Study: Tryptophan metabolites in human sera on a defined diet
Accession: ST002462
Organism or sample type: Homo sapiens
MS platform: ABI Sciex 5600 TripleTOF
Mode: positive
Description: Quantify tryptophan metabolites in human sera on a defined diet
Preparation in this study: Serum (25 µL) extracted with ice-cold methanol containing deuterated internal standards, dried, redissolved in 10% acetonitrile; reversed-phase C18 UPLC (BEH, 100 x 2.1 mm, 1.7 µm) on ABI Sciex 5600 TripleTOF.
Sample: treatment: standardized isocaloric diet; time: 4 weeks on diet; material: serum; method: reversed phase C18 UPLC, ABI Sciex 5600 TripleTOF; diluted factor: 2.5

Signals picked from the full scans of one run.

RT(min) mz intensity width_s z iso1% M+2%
1.77 221.176 9.3e1 28 - - -
1.77 169.114 9.1e1 18 - - -
1.77 154.066 8.4e1 18 - - -
1.77 182.137 6.2e1 18 - - -
1.77 143.014 6.0e1 11 - - -
1.77 167.049 5.3e1 18 - - -
1.77 175.058 4.0e1 23 - - -
1.80 355.151 1.0e2 16 - - -
1.80 108.053 8.0e1 39 - - -
1.80 198.132 7.9e1 25 - - -
1.80 270.309 7.3e1 16 - - -
1.80 139.124 7.3e1 51 - - -
1.80 385.349 7.2e1 18 - - -
1.80 337.062 7.1e1 18 - - -
1.80 208.121 6.3e1 28 - - -
1.80 163.127 6.3e1 28 - - -
1.80 83.056 6.0e1 48 - - -
1.80 275.192 5.2e1 16 - - -
1.80 203.991 5.1e1 14 - - -
1.80 100.120 4.9e1 44 - - -
1.80 151.093 3.7e1 9 - - -
1.80 112.048 3.5e1 23 - - -
1.80 210.133 3.4e1 11 - - -
1.84 367.339 1.7e2 28 - - -
1.84 355.111 1.7e2 18 - - -
1.84 271.121 1.3e2 16 - - -
1.84 223.086 1.2e2 18 - - -
1.84 125.070 1.2e2 9 - - -
1.84 113.044 1.1e2 11 - - -
1.84 193.141 1.0e2 23 - - -
1.84 163.091 9.6e1 11 - - -
1.84 135.057 9.0e1 28 - - -
1.84 255.260 8.6e1 28 - - -
1.84 381.321 8.4e1 30 - - -
1.84 108.090 7.8e1 14 - - -
1.84 256.292 7.7e1 11 - - -
1.84 156.080 7.3e1 18 - - -
1.84 206.137 7.3e1 16 - - -
1.84 184.151 7.3e1 32 - - -
1.84 200.110 6.8e1 14 - - -
